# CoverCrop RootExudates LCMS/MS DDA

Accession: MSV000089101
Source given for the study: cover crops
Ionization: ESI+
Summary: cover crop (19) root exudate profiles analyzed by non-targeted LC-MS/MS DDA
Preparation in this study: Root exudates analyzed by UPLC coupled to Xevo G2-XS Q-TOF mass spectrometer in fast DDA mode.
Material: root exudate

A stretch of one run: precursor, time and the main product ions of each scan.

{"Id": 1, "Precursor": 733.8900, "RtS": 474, "data": [[733.897, 999], [388.179, 151], [628.286, 96], [299.282, 83], [233.165, 61], [604.344, 52], [321.103, 50], [287.176, 45], [350.848, 45], [495.070, 45], [705.206, 43], [397.971, 42], [693.184, 42], [714.052, 42], [641.288, 40], [696.647, 40], [527.327, 38], [642.640, 38], [407.261, 37], [648.251, 35], [604.898, 33], [693.049, 33], [253.122, 32], [688.203, 32], [581.432, 30], [589.323, 30], [611.919, 30], [658.198, 30]]}

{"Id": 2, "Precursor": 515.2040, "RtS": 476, "data": [[335.190, 999], [411.127, 949], [210.092, 924], [347.144, 924], [169.099, 824], [408.169, 749], [161.022, 700], [288.178, 624], [300.189, 624], [247.124, 599], [261.184, 599], [290.138, 599], [497.302, 599], [440.252, 549], [391.156, 524], [99.039, 500], [162.941, 500], [275.027, 500], [341.122, 500], [455.277, 500], [497.034, 500], [154.996, 475], [268.116, 475], [330.110, 450], [371.228, 450], [414.820, 450], [425.036, 450], [498.195, 450]]}

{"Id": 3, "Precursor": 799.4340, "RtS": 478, "data": [[799.443, 999], [698.961, 512], [784.677, 361], [359.170, 248], [179.077, 237], [572.946, 135], [634.367, 135], [391.213, 129], [357.158, 118], [653.619, 118], [784.428, 118], [311.099, 108], [411.195, 108], [549.728, 108], [636.762, 108], [761.952, 108], [365.178, 102], [613.661, 102], [797.650, 102], [187.129, 97], [620.341, 97], [695.844, 97], [710.209, 97], [739.097, 97]]}

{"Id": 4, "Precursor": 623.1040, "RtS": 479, "data": [[149.029, 999], [589.398, 839], [97.009, 714], [215.128, 714], [429.148, 714], [156.994, 643], [208.067, 553], [357.130, 553], [229.058, 535], [540.173, 535], [271.118, 482], [400.916, 482], [207.067, 464], [435.105, 446], [541.639, 446], [229.048, 393], [417.058, 393], [453.118, 393], [402.155, 375], [587.836, 375], [481.281, 357], [522.994, 357], [133.084, 339], [257.121, 321], [299.916, 321], [457.086, 321], [472.290, 321], [475.119, 321]]}

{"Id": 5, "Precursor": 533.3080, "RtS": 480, "data": [[281.140, 999], [517.210, 867], [119.085, 792], [273.114, 603], [441.698, 584], [389.124, 566], [393.125, 547], [468.242, 528], [284.069, 509], [336.247, 509], [355.015, 490], [417.340, 471], [218.161, 452], [417.220, 452], [458.291, 452], [518.577, 452], [187.112, 433], [457.246, 433], [80.950, 415], [149.074, 415], [468.387, 415], [471.144, 415], [504.251, 415], [492.436, 396], [168.098, 377], [200.983, 377], [257.107, 377], [309.139, 377]]}

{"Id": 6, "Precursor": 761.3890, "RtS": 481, "data": [[761.396, 999], [650.069, 192], [426.234, 146], [721.896, 140], [438.192, 126], [437.207, 106], [698.302, 94], [720.288, 94], [731.334, 92], [704.074, 86], [134.092, 77], [374.137, 74], [753.913, 74], [235.127, 69], [329.113, 69], [436.107, 66], [672.102, 63], [396.285, 60], [147.097, 57], [629.883, 57], [585.131, 54], [680.902, 54], [433.123, 52], [721.310, 52]]}

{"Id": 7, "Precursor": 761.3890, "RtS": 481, "data": [[583.339, 999], [717.187, 999], [437.192, 948], [722.745, 897], [279.168, 769], [524.326, 769], [703.243, 692], [551.031, 666], [361.156, 640], [411.208, 615], [347.117, 589], [377.670, 564], [460.039, 564], [694.179, 564], [348.112, 538], [439.203, 538], [502.069, 538], [99.077, 512], [415.198, 512], [659.788, 512], [720.904, 512], [372.901, 487], [608.048, 487], [658.312, 487], [669.371, 487], [743.158, 487], [593.175, 461], [602.228, 461]]}

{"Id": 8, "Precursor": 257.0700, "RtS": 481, "data": [[225.076, 999], [240.099, 946], [211.056, 147], [241.096, 73], [226.082, 63], [239.096, 56], [241.109, 44], [169.097, 44], [211.071, 38], [226.074, 37], [159.947, 28], [229.138, 26], [214.083, 26], [188.139, 25], [212.069, 24], [225.050, 20]]}

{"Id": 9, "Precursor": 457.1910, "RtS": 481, "data": [[119.085, 999], [227.841, 868], [365.150, 654], [147.082, 595], [197.089, 476], [211.057, 452], [183.178, 428], [398.142, 392], [183.117, 369], [225.088, 345], [282.126, 333], [293.186, 333], [397.180, 333], [439.303, 333], [311.697, 297], [101.067, 285], [437.241, 285], [291.108, 262], [381.131, 262], [394.173, 262], [126.051, 250], [135.081, 250], [201.107, 250], [370.156, 250], [111.044, 238], [167.063, 238], [188.924, 238], [249.057, 238]]}

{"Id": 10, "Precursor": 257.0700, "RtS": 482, "data": [[240.099, 999], [225.076, 907], [211.060, 142], [241.101, 139], [239.091, 107], [226.076, 86], [211.051, 63], [198.048, 42], [241.090, 39], [207.121, 31], [199.051, 22], [239.104, 22], [113.022, 21], [135.112, 21], [243.112, 21], [82.964, 21], [210.058, 20], [240.007, 20]]}

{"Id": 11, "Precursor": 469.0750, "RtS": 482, "data": [[411.199, 999], [412.187, 189], [80.052, 149], [378.206, 136], [355.234, 119], [412.200, 95], [412.213, 92], [242.906, 83], [261.236, 68], [387.013, 58], [357.210, 56], [338.145, 54], [389.029, 54], [215.080, 49], [307.174, 49], [391.206, 49], [179.042, 46], [223.137, 46], [282.144, 46], [367.163, 46], [206.998, 44], [233.075, 44], [260.315, 44], [304.083, 44], [351.041, 44], [452.270, 44]]}

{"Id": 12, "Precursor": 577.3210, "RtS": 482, "data": [[229.201, 999], [496.282, 936], [475.119, 843], [349.187, 811], [183.078, 780], [345.154, 780], [487.035, 749], [520.274, 749], [446.176, 687], [175.073, 655], [194.128, 655], [518.978, 655], [419.182, 624], [419.993, 624], [443.076, 624], [514.053, 624], [137.041, 593], [183.037, 593], [408.173, 593], [417.840, 593], [457.076, 593], [261.128, 562], [379.187, 562], [491.729, 562], [496.946, 562], [502.293, 562], [517.235, 562]]}
